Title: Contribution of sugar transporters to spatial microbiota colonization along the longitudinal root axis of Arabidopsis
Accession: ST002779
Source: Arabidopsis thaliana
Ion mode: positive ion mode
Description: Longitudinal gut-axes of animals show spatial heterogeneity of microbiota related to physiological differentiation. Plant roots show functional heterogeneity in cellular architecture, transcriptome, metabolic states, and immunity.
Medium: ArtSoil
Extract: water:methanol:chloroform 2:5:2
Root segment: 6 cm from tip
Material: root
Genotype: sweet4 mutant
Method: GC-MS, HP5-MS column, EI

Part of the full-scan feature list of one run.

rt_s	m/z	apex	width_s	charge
966	89.0	7.1e3	9	-
966	161.0	6.9e3	5	1
966	177.0	6.2e3	3	1
966	222.0	5.7e3	3	-
966	453.2	5.0e3	4	-
966	255.0	4.8e3	5	-
966	318.1	4.3e3	5	-
966	251.0	4.2e3	4	1
966	97.0	3.6e3	9	-
966	183.0	3.5e3	3	-
966	109.0	3.1e3	2	-
966	235.0	3.1e3	5	-
966	223.0	3.0e3	5	-
966	242.1	2.9e3	2	-
966	83.0	2.9e3	10	-
966	111.0	2.6e3	4	-
966	231.1	2.3e4	2	-
966	220.1	2.1e4	2	-
966	221.1	1.8e4	5	-
966	332.1	1.4e4	2	-
966	203.1	1.4e4	3	-
966	155.0	8.3e3	2	-
966	451.2	7.4e3	3	1
966	333.1	7.3e3	3	-
966	241.1	6.3e3	2	-
966	113.0	5.5e3	4	-
966	293.1	5.4e3	4	1
966	81.0	4.1e3	3	-
966	164.0	3.4e3	4	-
966	181.0	2.4e3	2	-
966	165.0	2.4e3	5	-
966	227.1	3.9e3	2	-
973	245.0	4.0e3	3	-
974	321.1	1.7e4	2	1
974	441.2	1.4e4	2	1
974	456.2	1.2e4	2	1
974	135.0	4.4e3	3	-
974	113.0	2.5e3	3	-
974	277.1	2.4e3	2	-
974	291.1	2.3e4	2	-
974	205.1	2.2e4	3	-
974	393.2	1.9e4	2	1
974	293.1	1.5e4	2	1
974	507.3	1.3e4	2	1
974	189.1	9.9e3	2	-
974	143.1	9.8e3	2	1
974	206.1	8.8e3	3	-
974	130.0	8.6e3	3	-
974	292.1	8.2e3	2	-
974	243.1	8.0e3	2	1
974	230.1	7.0e3	2	-
974	161.0	6.9e3	2	-
974	190.1	6.8e3	2	-
974	419.2	5.9e3	2	1
974	177.0	5.9e3	2	1
974	382.2	5.8e3	2	1
974	157.1	5.5e3	2	-
974	231.1	5.3e3	2	-
974	203.0	5.2e3	3	-
974	215.0	4.0e3	2	-
974	317.2	3.8e3	2	-
974	344.1	3.0e3	3	-
974	271.1	2.8e3	2	-
974	81.0	2.7e3	3	-
974	331.1	2.7e3	3	-
974	159.0	2.6e3	4	-
974	345.1	2.5e3	3	-
975	509.3	4.6e3	2	1
975	150.0	3.7e3	3	-
975	175.0	3.3e3	3	-
975	407.2	2.4e3	2	1
976	267.0	1.9e4	3	1
976	249.0	4.1e3	2	1
976	323.0	2.8e3	3	-
976	370.1	2.6e3	3	-
976	202.0	2.5e3	3	-
976	503.2	2.3e4	2	1
976	295.1	2.2e4	2	-
976	401.0	1.9e4	2	1
976	327.0	1.6e4	2	1
976	431.1	1.2e4	2	-
976	325.0	1.1e4	2	1
976	461.0	1.0e4	2	1
976	505.2	9.0e3	2	1
976	399.0	8.7e3	2	1
976	296.1	7.7e3	2	-
976	535.0	6.4e3	2	1
976	339.0	5.9e3	2	-
976	489.1	5.7e3	2	1
976	279.0	5.4e3	2	-
976	145.0	5.4e3	3	-
976	577.2	5.0e3	2	1
976	297.1	4.7e3	2	1
976	475.0	4.5e3	2	1
976	384.9	4.0e3	2	1
976	459.0	3.3e3	2	-
976	251.0	3.1e3	2	-
976	533.0	3.1e3	2	1
976	340.0	2.7e3	2	-
976	537.0	2.4e3	2	1
976	579.2	2.4e3	2	1
981	145.0	2.7e3	2	-
981	117.0	9.1e3	2	-
981	327.3	6.8e3	2	1
981	132.0	4.9e3	2	-
983	341.1	3.1e3	2	-
984	243.1	2.7e3	3	-
984	361.2	7.4e3	2	1
984	169.0	2.5e3	2	-
986	129.0	7.1e3	3	-
986	217.1	2.1e4	3	-
986	103.0	1.6e4	3	1
986	157.0	8.5e3	2	1
986	218.1	5.7e3	3	-
986	229.1	5.2e3	2	-
986	191.0	5.1e3	4	1
986	189.0	3.1e3	4	-
986	327.3	1.6e4	2	1
986	262.1	6.3e3	2	-
986	89.0	4.1e3	2	-
986	97.0	3.2e3	3	-
986	219.0	2.6e3	8	-
986	307.1	2.6e3	2	-
986	173.0	2.4e3	2	-
986	84.0	2.4e3	3	-
986	83.1	3.0e3	2	-
988	305.1	3.4e3	5	-
989	290.1	1.2e4	2	1
990	316.1	1.6e4	2	-
990	202.0	5.8e3	2	-
990	317.1	5.8e3	2	-
990	301.1	5.4e3	2	1
993	204.1	1.1e4	2	-
993	221.0	5.3e3	2	1
995	139.1	4.4e3	2	-
995	97.1	3.7e3	3	-
995	143.0	2.8e3	2	-
995	155.1	3.7e3	2	-
995	111.0	3.1e3	2	-
996	157.1	9.6e3	2	1
996	229.1	3.2e3	2	-
998	319.1	8.6e3	4	-
998	205.1	7.7e3	4	-
999	320.1	2.7e3	5	-
1001	221.1	1.8e4	2	1
1001	295.1	8.7e3	2	1
1001	281.0	6.0e3	2	-
1001	369.1	5.1e3	2	-
1001	370.1	2.7e3	1	-
1001	282.0	2.4e3	2	-
1001	355.0	2.4e3	2	-
1002	229.1	4.6e3	3	-
1002	111.1	4.2e3	3	-
1002	316.1	2.7e3	2	-
1002	231.1	2.6e3	4	-
1002	157.1	1.3e4	3	1
1002	126.1	9.4e3	3	-
1002	139.1	6.9e3	3	1
1002	155.1	6.9e3	3	-
1002	97.1	6.0e3	3	-
1002	83.0	4.4e3	2	-
1002	143.0	3.1e3	3	-
1002	247.1	2.4e3	3	-
1003	324.2	3.8e3	2	-
1005	218.1	5.2e3	4	-
1007	221.1	7.8e3	2	1
1011	157.1	1.1e4	2	1
1011	109.0	8.0e3	2	-
1011	97.1	7.1e3	6	-
1011	111.1	3.9e3	5	-
1011	201.1	2.8e3	2	-
1011	187.1	2.7e3	2	-
1012	337.2	2.1e4	1	1
1012	81.1	1.6e4	2	-
1012	67.0	1.5e4	2	-
1012	262.2	1.1e4	1	1
1012	96.1	9.8e3	6	-
1012	82.0	8.5e3	2	-
1012	150.1	8.1e3	2	-
1012	110.1	7.0e3	2	-
1012	83.1	6.9e3	6	-
1012	68.0	6.5e3	1	-
1012	178.1	5.5e3	2	-
1012	136.1	5.4e3	2	-
1012	229.1	4.8e3	2	1
1012	155.1	4.8e3	2	-
1012	123.0	4.6e3	2	-
1012	220.1	4.5e3	2	-
1012	139.1	4.5e3	2	-
1012	164.1	3.9e3	2	-
1012	409.1	3.8e3	2	1
1012	124.1	3.7e3	1	-
1012	163.1	3.3e3	1	-
1012	151.1	3.1e3	2	-
1012	97.0	7.6e3	2	-
1012	138.0	2.9e3	2	-
1013	180.1	2.7e3	2	-
1013	117.0	2.3e4	6	1
1013	339.3	1.8e4	2	1
1013	129.0	1.7e4	7	-
1013	145.0	1.0e4	6	-
1013	84.0	5.4e3	6	-
1013	199.1	4.8e3	5	-
1013	98.0	4.8e3	5	-
1013	264.2	4.0e3	2	1
1013	222.2	3.9e3	2	-
1014	132.0	6.0e3	7	-
1014	185.1	4.1e3	4	-
1014	116.0	3.2e3	7	-
1014	314.3	2.0e4	2	1
1014	160.1	3.5e3	2	-
1014	337.2	1.3e4	2	1
1014	262.2	7.6e3	2	1
1014	150.0	6.8e3	2	-
1014	119.0	5.1e3	3	-
1014	178.1	4.3e3	2	-
1015	80.1	8.6e3	2	-
1015	135.1	8.1e3	3	-
1015	121.1	8.0e3	2	-
1015	136.1	6.1e3	2	-
1015	105.0	5.6e3	3	-
1015	163.1	4.2e3	2	-
1015	137.1	3.2e3	6	-
1015	106.0	2.9e3	6	-
1015	159.1	2.8e3	3	-
1015	95.1	1.8e4	2	-
1015	93.1	1.1e4	2	-
1015	108.1	1.0e4	2	-
1015	107.1	8.8e3	2	-
1015	91.0	7.4e3	2	-
1015	94.1	7.3e3	2	-
1015	122.1	5.4e3	2	-
1015	173.1	3.7e3	3	-
1015	164.1	3.1e3	2	-
1015	161.0	2.4e3	3	-
1015	357.1	3.3e3	2	1
1017	337.2	8.9e3	1	1
1017	202.1	4.5e3	2	-
1017	143.0	4.1e3	3	-
1017	178.1	2.6e3	2	-
1018	262.1	1.1e4	2	1
1018	172.0	3.9e3	2	-
1018	103.0	1.2e4	3	-
1018	364.2	9.2e3	2	-
1018	189.0	7.7e3	2	-
1018	191.1	7.1e3	3	-
1018	305.1	6.8e3	2	-
1018	336.1	4.8e3	2	-
1018	365.2	4.6e3	2	-
1018	277.1	4.4e3	2	1
1018	219.1	4.0e3	2	-
1018	395.1	3.9e3	2	-
1018	114.0	2.9e3	3	-
1018	366.1	2.5e3	2	-
1018	394.2	7.9e3	2	-
1018	393.2	6.2e3	2	-
1018	89.0	3.6e3	3	-
1018	306.1	2.9e3	2	-
1018	170.0	2.9e3	2	-
1018	332.1	2.8e3	2	-
1018	231.0	2.4e3	2	-
1019	221.1	6.0e3	3	-
1019	357.2	1.3e4	2	1
1023	67.1	2.4e4	2	-
1023	171.1	2.1e4	2	1
1023	84.1	1.9e4	2	-
1023	271.2	1.9e4	2	1
1023	72.1	1.8e4	2	-
1023	61.0	1.6e4	2	1
1023	89.0	1.5e4	2	-
1023	241.1	1.4e4	2	-
1023	99.1	1.4e4	2	-
1023	215.1	1.3e4	2	-
1023	112.1	1.2e4	2	-
1023	229.1	1.0e4	2	-
1023	121.1	9.2e3	2	-
1023	199.1	9.0e3	2	-
1023	157.0	8.9e3	2	-
1023	174.1	8.3e3	2	-
1023	125.1	8.3e3	2	-
1023	107.0	8.3e3	2	-
1023	115.0	8.0e3	2	-
1023	213.1	7.5e3	2	-
1023	68.1	6.8e3	2	-
1023	123.1	6.2e3	2	-
1023	87.0	5.9e3	2	-
1023	91.0	5.7e3	2	-
1023	110.0	4.9e3	2	-
1023	86.0	4.7e3	2	-
1023	139.1	4.6e3	2	-
1023	216.1	3.9e3	2	-
1023	167.1	3.7e3	2	-
1023	88.0	3.2e3	2	-
1023	266.2	2.8e3	2	-
1023	237.2	2.7e3	2	-
1023	90.0	2.7e3	2	-
1023	163.1	2.6e3	2	-
1023	85.1	1.7e4	2	-
1023	109.1	1.6e4	2	-
1023	105.0	1.5e4	2	-
1023	70.1	1.4e4	2	-
1023	327.3	1.3e4	2	1
1023	188.1	1.3e4	2	-
1023	135.1	1.2e4	2	-
1023	173.1	1.0e4	2	-
1023	93.1	9.3e3	2	-
1023	96.1	8.3e3	2	-
1023	311.2	8.1e3	2	-
1023	154.1	8.0e3	2	-
1023	101.0	7.9e3	2	-
1023	355.3	7.7e3	2	-
1023	82.1	7.5e3	2	-
1023	285.2	7.4e3	2	1
1023	283.2	6.6e3	2	-
1023	223.2	6.4e3	2	-
1023	269.1	6.1e3	2	-
1023	189.1	4.8e3	2	-
1023	339.3	4.6e3	2	-
1023	168.1	4.5e3	2	-
1023	210.2	4.4e3	2	-
1023	140.1	3.2e3	2	-
1023	312.3	3.1e3	2	-
1023	137.1	3.0e3	2	-
1023	224.1	2.6e3	1	-
1024	292.1	2.9e3	2	-
1025	291.1	6.3e3	2	-
1025	333.1	2.6e3	4	-
1025	204.1	1.2e4	4	-
1025	318.1	1.0e4	2	-
1025	345.2	9.4e3	2	-
1025	181.0	6.9e3	3	-
1025	394.1	6.4e3	2	1
1025	433.2	5.2e3	2	-
1025	205.1	4.2e3	6	-
1025	383.1	4.0e3	2	1
1025	306.1	4.0e3	2	-
1025	371.1	3.4e3	3	-
1025	367.1	3.3e3	2	-
1025	331.1	3.2e3	4	-
1025	280.0	2.8e3	3	-
1025	381.1	2.5e3	2	1
1025	332.1	2.5e3	3	-
1026	191.1	2.3e4	3	1
1026	422.1	1.6e4	2	1
1026	398.1	1.5e4	2	1
1026	255.1	1.4e4	2	-
1026	344.2	1.3e4	2	-
1026	369.1	1.3e4	2	-
1026	587.3	1.2e4	2	1
1026	270.1	1.1e4	2	-
1026	239.0	9.0e3	2	-
1026	305.1	8.7e3	2	-
1026	407.1	7.0e3	2	1
1026	370.1	6.8e3	2	-
1026	373.1	6.3e3	2	1
1026	225.0	6.3e3	3	-
1026	387.2	5.8e3	2	1
1026	169.0	5.2e3	4	-
1026	497.2	5.1e3	2	1
1026	308.1	4.6e3	2	-
1026	432.2	4.0e3	2	-
1026	240.0	2.8e3	3	-
1026	434.2	2.5e3	2	-
1026	319.1	4.2e3	3	-
1026	389.1	4.1e3	2	-
1027	231.1	4.0e3	4	-
1027	196.0	2.6e3	2	-
1027	218.1	2.2e4	2	-
1027	116.0	1.2e4	2	-
1027	230.1	1.1e4	3	-
1027	188.1	1.0e4	2	-
1027	139.0	1.0e4	1	-
1027	253.1	7.8e3	2	1
1027	245.1	6.8e3	3	-
1027	142.1	6.5e3	3	-
1027	219.1	6.0e3	2	-
1027	174.1	6.0e3	2	-
1027	98.0	5.6e3	2	-
1027	144.0	5.5e3	2	-
1027	170.1	5.0e3	2	-
1027	221.0	4.5e3	3	-
1027	284.1	4.1e3	2	-
1027	112.0	4.0e3	2	-
1027	209.0	3.4e3	6	-
1027	190.0	3.0e3	4	-
1027	329.1	3.0e3	3	-
1027	151.0	2.5e3	6	-
1027	214.0	2.4e3	2	-
1027	244.1	2.2e4	2	-
1027	297.1	2.2e4	1	1
1027	210.1	2.0e4	1	-
1027	324.2	2.0e4	2	-
1027	274.1	1.9e4	2	1
1027	155.1	1.9e4	2	-
1027	516.3	1.8e4	1	1
1027	259.1	1.7e4	1	1
1027	216.1	1.6e4	1	-
1027	426.2	1.5e4	2	1
1027	488.3	1.4e4	2	1
1027	154.0	1.3e4	2	-
